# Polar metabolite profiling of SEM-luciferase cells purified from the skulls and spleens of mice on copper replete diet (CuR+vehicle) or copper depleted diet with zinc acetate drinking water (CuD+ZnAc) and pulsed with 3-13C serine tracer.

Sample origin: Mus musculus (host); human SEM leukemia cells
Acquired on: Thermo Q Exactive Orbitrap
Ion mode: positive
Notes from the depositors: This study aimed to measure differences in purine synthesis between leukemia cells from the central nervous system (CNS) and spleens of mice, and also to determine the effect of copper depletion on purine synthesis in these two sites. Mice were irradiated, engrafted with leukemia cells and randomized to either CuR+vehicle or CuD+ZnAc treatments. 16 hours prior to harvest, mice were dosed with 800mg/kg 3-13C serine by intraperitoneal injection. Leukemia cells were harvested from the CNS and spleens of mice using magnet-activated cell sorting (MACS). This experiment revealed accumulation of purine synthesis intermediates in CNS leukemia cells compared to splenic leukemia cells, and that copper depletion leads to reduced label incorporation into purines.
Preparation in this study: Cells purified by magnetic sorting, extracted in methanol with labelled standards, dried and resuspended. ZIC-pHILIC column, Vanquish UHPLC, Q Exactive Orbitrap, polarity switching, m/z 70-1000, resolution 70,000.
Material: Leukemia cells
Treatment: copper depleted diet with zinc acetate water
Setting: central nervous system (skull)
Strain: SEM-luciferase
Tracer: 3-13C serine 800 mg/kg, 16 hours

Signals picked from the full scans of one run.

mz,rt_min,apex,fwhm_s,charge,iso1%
168.112,0.11,9.6e4,8,-,-
73.076,0.13,1.0e6,18,-,-
215.180,0.17,1.1e5,15,-,-
198.112,0.17,1.0e5,13,-,-
142.086,0.17,8.9e4,5,-,-
369.365,0.19,1.2e5,92,-,-
129.138,0.19,1.0e5,14,-,-
448.264,0.19,9.0e4,26,-,-
71.938,0.21,8.9e5,14,-,-
210.194,0.21,9.3e4,15,-,-
148.086,0.23,1.1e5,9,-,-
290.242,0.23,8.6e4,20,-,-
411.336,0.25,1.1e5,40,-,-
273.025,0.25,9.7e4,13,-,-
123.116,0.25,9.1e4,18,-,-
522.218,0.27,1.2e5,56,-,-
302.221,0.27,9.4e4,9,-,-
258.162,0.27,9.0e4,13,-,-
175.097,0.29,1.5e5,12,-,-
155.081,0.29,1.0e5,12,-,-
168.076,0.29,1.0e5,11,-,-
78.834,0.31,8.8e4,29,-,-
228.155,0.33,1.0e5,32,-,-
179.034,0.33,9.6e4,19,-,-
332.265,0.33,9.0e4,21,-,-
173.164,0.35,9.3e4,8,-,-
234.181,0.35,9.2e4,16,-,-
313.273,0.37,1.3e5,35,-,-
368.148,0.37,9.9e4,23,-,-
316.271,0.37,9.5e4,13,-,-
445.309,0.37,9.5e4,37,-,-
344.227,0.39,1.4e5,43,-,-
267.188,0.39,1.2e5,14,-,-
300.205,0.39,1.2e5,64,-,-
196.096,0.39,1.2e5,25,-,-
290.874,0.39,9.0e4,16,-,-
694.426,0.39,8.8e4,11,-,-
283.181,0.43,9.0e4,11,-,-
132.101,0.45,1.1e5,28,-,-
152.106,0.45,1.1e5,53,-,-
340.866,0.45,1.0e5,59,-,-
100.075,0.45,9.2e4,11,-,-
210.110,0.45,8.7e4,29,-,-
102.091,0.46,1.0e5,36,-,-
287.242,0.48,9.3e4,19,-,-
137.082,0.50,5.6e5,5,-,-
98.071,0.50,4.4e5,6,-,-
138.102,0.50,1.8e5,30,-,-
99.055,0.50,1.4e5,8,-,-
99.091,0.50,1.2e5,28,-,-
473.314,0.50,1.0e5,8,-,-
155.081,0.50,1.0e5,16,-,-
336.297,0.52,1.0e5,26,-,-
313.106,0.52,8.3e4,11,-,-
296.247,0.54,1.2e5,43,-,-
136.075,0.54,1.1e5,11,-,-
298.116,0.54,8.6e4,9,-,-
278.238,0.56,2.7e5,53,-,-
328.991,0.56,1.2e5,53,-,-
334.296,0.56,1.0e5,16,-,-
299.150,0.56,9.0e4,18,-,-
144.065,0.56,8.7e4,25,-,-
173.164,0.56,8.5e4,23,-,-
213.194,0.56,8.4e4,9,-,-
275.223,0.58,1.2e5,30,-,-
200.127,0.58,1.1e5,35,-,-
130.086,0.58,8.5e4,13,-,-
527.401,0.58,8.4e4,11,-,-
164.143,0.58,8.4e4,11,-,-
123.116,0.60,8.7e4,13,-,-
386.307,0.62,1.1e5,14,-,-
144.157,0.64,8.7e4,9,-,-
147.116,0.64,8.6e4,13,-,-
89.079,0.68,9.3e4,23,-,-
72.162,0.70,1.1e5,85,-,-
647.470,0.70,9.9e4,7,-,-
439.356,0.70,9.4e4,13,-,-
278.111,0.74,9.8e4,25,-,-
647.352,0.74,8.7e4,7,-,-
290.242,0.74,8.5e4,15,-,-
98.071,0.76,8.7e5,5,-,-
429.362,0.76,1.1e5,30,-,-
86.060,0.76,1.1e5,29,-,-
213.096,0.76,1.0e5,34,-,-
95.060,0.76,1.0e5,20,-,-
132.101,0.76,9.1e4,9,-,-
220.130,0.76,9.1e4,22,-,-
354.136,0.76,9.0e4,13,-,-
115.050,0.76,8.8e4,12,-,-
356.227,0.76,8.7e4,12,-,-
182.080,0.78,9.9e4,13,-,-
162.091,0.78,9.1e4,19,-,-
70.065,0.78,8.4e4,8,-,-
283.181,0.80,1.3e5,25,-,-
143.081,0.80,1.0e5,25,-,-
198.112,0.80,8.8e4,19,-,-
124.039,0.82,1.3e5,25,-,-
377.307,0.82,1.1e5,36,-,-
527.401,0.82,9.8e4,19,-,-
130.086,0.82,9.7e4,8,-,-
180.174,0.82,9.6e4,14,-,-
164.081,0.82,9.5e4,12,-,-
191.092,0.82,9.2e4,8,-,-
702.503,0.82,8.4e4,15,-,-
168.945,0.84,2.7e5,78,-,-
473.314,0.84,1.1e5,27,-,-
343.279,0.85,1.2e5,49,-,-
316.198,0.85,1.1e5,14,-,-
222.109,0.85,1.0e5,19,-,-
270.235,0.87,1.1e5,41,-,-
142.086,0.87,1.0e5,58,-,-
168.076,0.87,9.1e4,5,-,-
216.156,0.87,8.8e4,22,-,-
103.086,0.89,4.8e5,6,-,-
123.091,0.89,1.2e5,87,-,-
360.221,0.89,9.7e4,28,-,-
502.213,0.89,9.1e4,29,-,-
452.368,0.91,1.0e5,19,-,-
140.106,0.93,1.0e5,23,-,-
256.148,0.93,9.3e4,14,-,-
290.231,0.93,9.2e4,20,-,-
156.990,0.93,8.7e4,14,-,-
164.143,0.95,9.5e4,21,-,-
184.132,0.97,1.3e5,63,-,-
219.054,0.97,1.2e5,36,-,-
344.299,0.97,1.1e5,22,-,-
136.075,0.97,1.1e5,12,-,-
143.081,0.97,8.9e4,7,-,-
147.080,0.97,8.9e4,23,-,-
74.098,0.99,1.4e5,9,-,-
312.264,0.99,9.6e4,12,-,-
443.395,1.01,9.0e4,12,-,-
504.330,1.05,3.7e5,5,-,-
517.322,1.05,2.9e5,5,-,-
250.886,1.05,1.7e5,89,-,-
675.643,1.05,1.4e5,11,-,-
354.211,1.05,1.4e5,57,-,-
796.510,1.05,1.4e5,72,-,-
230.135,1.05,1.2e5,55,-,-
240.155,1.05,1.1e5,8,-,-
182.080,1.05,1.1e5,16,-,-
183.137,1.05,1.1e5,18,-,-
120.044,1.05,1.1e5,21,-,-
169.169,1.05,1.0e5,51,-,-
376.300,1.05,9.1e4,14,-,-
210.195,1.05,9.0e4,6,-,-
234.913,1.07,3.3e5,92,-,-
312.114,1.07,1.1e5,39,-,-
261.061,1.07,1.1e5,15,-,-
316.198,1.07,1.0e5,7,-,-
328.282,1.07,9.3e4,23,-,-
411.336,1.09,1.2e5,14,-,-
86.060,1.09,1.0e5,21,-,-
369.328,1.09,9.5e4,12,-,-
196.096,1.11,9.8e4,7,-,-
115.050,1.13,8.9e4,20,-,-
75.093,1.15,1.1e5,28,-,-
184.919,1.15,9.1e4,23,-,-
334.297,1.17,1.1e5,40,-,-
275.223,1.17,8.3e4,14,-,-
140.081,1.19,1.0e6,11,-,-
137.082,1.19,8.4e5,9,-,-
154.097,1.19,6.7e5,8,-,-
97.076,1.19,6.0e5,11,-,-
151.097,1.19,5.3e5,9,-,-
136.086,1.19,5.2e5,11,-,-
193.108,1.19,4.7e5,9,-,-
179.092,1.19,4.5e5,11,-,-
163.097,1.19,4.4e5,12,-,-
168.112,1.19,4.4e5,7,-,-
155.092,1.19,4.4e5,7,-,-
145.097,1.19,4.2e5,7,-,-
115.086,1.19,4.0e5,11,-,-
165.113,1.19,4.0e5,11,-,-
149.082,1.19,3.9e5,11,-,-
207.122,1.19,3.7e5,11,-,-
170.092,1.19,3.6e5,7,-,-
127.086,1.19,3.6e5,8,-,-
175.097,1.19,3.5e5,11,-,-
156.076,1.19,3.4e5,6,-,-
138.066,1.19,3.4e5,9,-,-
220.116,1.19,3.3e5,7,-,-
125.082,1.19,3.3e5,15,-,-
117.065,1.19,3.1e5,13,-,-
194.103,1.19,3.1e5,6,-,-
202.108,1.19,2.8e5,11,-,-
165.076,1.19,2.6e5,9,-,-
139.097,1.19,2.6e5,9,-,-
191.092,1.19,2.6e5,19,-,-
139.086,1.19,2.6e5,11,-,-
148.086,1.19,2.4e5,22,-,-
131.081,1.19,2.4e5,6,-,-
123.066,1.19,2.4e5,15,-,-
209.101,1.19,2.2e5,6,-,-
114.066,1.19,2.2e5,36,-,-
78.955,1.19,2.1e5,90,-,-
129.102,1.19,2.1e5,21,-,-
95.060,1.19,2.0e5,28,-,-
168.076,1.19,1.9e5,7,-,-
234.130,1.19,1.8e5,6,-,-
195.087,1.19,1.8e5,6,-,-
178.097,1.19,1.8e5,7,-,-
155.081,1.19,1.7e5,21,-,-
187.097,1.19,1.7e5,7,-,-
137.070,1.19,1.7e5,15,-,-
87.055,1.19,1.5e5,21,-,-
216.156,1.19,1.3e5,35,-,-
147.091,1.19,1.3e5,74,-,-
213.097,1.19,1.2e5,15,-,-
127.050,1.19,1.1e5,15,-,-
99.091,1.21,1.5e5,28,-,-
80.948,1.21,1.0e5,32,-,-
129.065,1.21,9.2e4,16,-,-
138.102,1.24,2.6e5,12,-,-
89.071,1.24,1.7e5,14,-,-
99.055,1.24,1.5e5,60,-,-
282.269,1.24,1.2e5,70,-,-
102.091,1.24,1.1e5,15,-,-
371.143,1.26,3.7e5,75,-,-
517.322,1.26,1.7e5,8,-,-
411.355,1.26,1.6e5,71,-,-
267.076,1.26,1.4e5,34,-,-
160.901,1.26,1.4e5,70,-,-
377.307,1.26,1.3e5,41,-,-
527.401,1.26,1.2e5,18,-,-
445.309,1.26,1.2e5,35,-,-
296.247,1.26,1.1e5,23,-,-
283.181,1.26,1.0e5,28,-,-
473.314,1.26,1.0e5,7,-,-
376.299,1.26,1.0e5,25,-,-
359.355,1.26,9.9e4,16,-,-
386.307,1.26,9.1e4,11,-,-
326.291,1.26,8.9e4,22,-,-
173.136,1.26,8.8e4,42,-,-
326.364,1.28,2.7e5,48,-,-
432.255,1.28,1.1e5,83,-,-
222.146,1.28,1.0e5,30,-,-
269.203,1.28,9.9e4,29,-,-
154.122,1.30,1.0e5,26,-,-
74.098,1.32,1.2e5,8,-,-
238.175,1.32,1.2e5,26,-,-
168.065,1.32,1.1e5,50,-,-
256.169,1.32,1.1e5,91,-,-
522.218,1.32,1.1e5,25,-,-
72.162,1.32,1.0e5,20,-,-
388.250,1.32,9.1e4,12,-,-
382.324,1.32,8.6e4,12,-,-
408.286,1.34,2.1e5,56,-,-
200.127,1.34,1.3e5,47,-,-
196.132,1.34,1.1e5,13,-,-
284.187,1.34,9.5e4,7,-,-
340.866,1.34,9.5e4,7,-,-
724.455,1.36,9.8e4,16,-,-
261.061,1.36,8.7e4,9,-,-
483.379,1.38,1.4e5,57,-,-
287.243,1.38,1.3e5,47,-,-
416.370,1.38,1.2e5,39,-,-
146.925,1.38,1.1e5,63,-,-
124.112,1.38,1.1e5,11,-,-
437.320,1.38,1.0e5,20,-,-
460.243,1.38,1.0e5,25,-,-
166.064,1.38,9.4e4,5,-,-
154.086,1.38,9.0e4,6,-,-
368.406,1.38,9.0e4,22,-,-
439.356,1.40,1.2e5,46,-,-
128.106,1.40,1.2e5,65,-,-
300.205,1.40,1.1e5,16,-,-
680.401,1.40,9.0e4,9,-,-
133.079,1.42,1.1e5,26,-,-
124.039,1.42,9.7e4,23,-,-
240.176,1.42,9.2e4,13,-,-
184.919,1.42,9.0e4,8,-,-
267.188,1.44,1.3e5,64,-,-
163.075,1.44,1.1e5,20,-,-
312.264,1.44,8.7e4,7,-,-
120.044,1.44,8.6e4,7,-,-
298.335,1.46,2.7e5,43,-,-
266.165,1.46,1.9e5,65,-,-
164.081,1.46,1.2e5,9,-,-
214.142,1.46,1.1e5,49,-,-
309.215,1.46,9.5e4,8,-,-
299.150,1.48,1.3e5,41,-,-
118.122,1.50,1.1e5,30,-,-
336.297,1.52,1.2e5,53,-,-
222.109,1.52,1.1e5,19,-,-
337.017,1.52,1.1e5,21,-,-
357.130,1.54,2.7e5,58,-,-
385.159,1.54,2.0e5,61,-,-
115.050,1.54,1.1e5,13,-,-
278.111,1.54,1.1e5,16,-,-
228.155,1.54,1.1e5,53,-,-
571.427,1.54,1.0e5,20,-,-
250.171,1.56,4.3e5,74,-,-
386.307,1.56,1.1e5,8,-,-
152.106,1.56,1.0e5,15,-,-
333.321,1.56,1.0e5,13,-,-
87.055,1.58,1.5e5,9,-,-
164.143,1.58,1.0e5,22,-,-
326.994,1.58,9.6e4,15,-,-
446.360,1.58,8.4e4,11,-,-
282.106,1.59,1.1e5,26,-,-
210.195,1.59,1.0e5,23,-,-
90.055,1.59,9.0e4,22,-,-
230.243,1.61,9.6e4,28,-,-
147.080,1.61,8.6e4,11,-,-
73.076,1.65,9.8e5,6,-,-
154.097,1.65,6.3e5,6,-,-
179.092,1.65,4.2e5,6,-,-
193.108,1.65,3.8e5,17,-,-
148.086,1.65,2.7e5,6,-,-
138.102,1.65,2.2e5,9,-,-
858.496,1.65,1.8e5,8,1,78
429.363,1.65,1.4e5,49,-,-
909.518,1.67,9.3e5,14,1,61
814.529,1.67,8.5e5,13,1,52
840.544,1.67,7.8e5,15,1,51
838.528,1.67,7.1e5,13,1,49
902.547,1.67,6.4e5,14,1,44
577.485,1.67,4.9e5,13,1,41
810.493,1.67,4.6e5,17,1,55
603.499,1.67,4.5e5,17,1,40
816.543,1.67,4.0e5,12,-,-
605.515,1.67,3.6e5,20,-,-
885.518,1.67,3.3e5,9,1,53
675.642,1.67,3.1e5,9,-,-
834.496,1.67,3.0e5,8,1,78
932.594,1.67,2.7e5,8,-,-
930.578,1.67,1.9e5,8,-,-
771.483,1.67,1.9e5,7,-,-
907.502,1.67,1.9e5,5,-,-
332.317,1.69,5.4e5,58,-,-
776.524,1.69,3.9e5,20,1,67
625.484,1.69,3.3e5,9,-,-
862.528,1.69,1.5e5,7,-,-
421.313,1.69,1.2e5,27,-,-
887.536,1.71,8.4e5,15,1,51
616.142,1.71,6.9e5,21,-,-
533.316,1.71,2.8e5,6,-,-
930.398,1.71,2.6e5,7,-,-
946.377,1.71,2.5e5,6,-,-
461.332,1.71,1.9e5,51,-,-
749.500,1.71,1.7e5,8,-,-
796.552,1.73,5.7e5,28,1,49
617.148,1.73,5.1e5,18,-,-
443.279,1.73,4.3e5,18,-,-
902.366,1.73,3.8e5,12,1,69
840.616,1.73,3.7e5,11,-,-
792.522,1.75,8.0e5,26,1,56
880.561,1.75,5.7e5,12,-,-
780.558,1.75,5.6e5,29,-,-
483.034,1.75,5.4e5,11,-,-
674.254,1.75,4.8e5,11,-,-
719.311,1.75,4.4e5,9,-,-
541.083,1.75,3.8e5,16,-,-
762.498,1.75,3.5e5,10,-,-
754.504,1.75,3.4e5,17,-,-
585.192,1.75,3.2e5,8,-,-
716.490,1.75,3.1e5,21,-,-
730.540,1.75,3.1e5,26,-,-
780.521,1.77,1.0e6,17,1,50
740.489,1.77,9.6e5,20,1,50
742.504,1.77,9.3e5,23,1,57
750.510,1.77,8.1e5,26,1,44
772.552,1.77,7.3e5,20,1,43
813.650,1.77,7.3e5,25,1,54
858.571,1.77,7.2e5,23,1,66
502.010,1.77,7.0e5,23,-,-
87.398,1.77,6.9e5,17,-,-
718.504,1.77,6.5e5,20,-,-
774.603,1.77,6.4e5,28,1,58
508.934,1.77,6.0e5,28,-,-
856.555,1.77,5.8e5,14,1,35
854.539,1.77,5.7e5,20,1,67
764.489,1.77,5.6e5,20,1,44
538.485,1.77,4.9e5,21,-,-
90.064,1.77,4.7e5,16,-,-
794.535,1.77,4.4e5,29,1,59
818.606,1.77,4.3e5,18,-,-
87.511,1.77,4.1e5,21,-,-
704.486,1.77,4.0e5,21,-,-
647.148,1.77,3.4e5,10,-,-
87.509,1.77,3.3e5,15,-,-
811.636,1.77,3.2e5,14,-,-
882.575,1.77,3.0e5,16,-,-
89.842,1.77,2.8e5,8,-,-
90.177,1.77,2.8e5,9,-,-
684.169,1.77,2.8e5,14,-,-
562.117,1.77,2.7e5,11,-,-
87.735,1.77,2.7e5,9,-,-
700.539,1.77,2.6e5,10,-,-
81.392,1.77,2.5e5,9,-,-
90.176,1.77,2.4e5,6,-,-
87.733,1.77,2.0e5,6,-,-
84.507,1.79,9.9e5,18,-,-
718.541,1.79,9.5e5,21,-,-
87.399,1.79,9.1e5,17,-,-
469.949,1.79,7.9e5,32,-,-
871.970,1.79,7.6e5,22,-,-
184.072,1.79,7.4e5,23,-,-
730.504,1.79,7.1e5,22,1,53
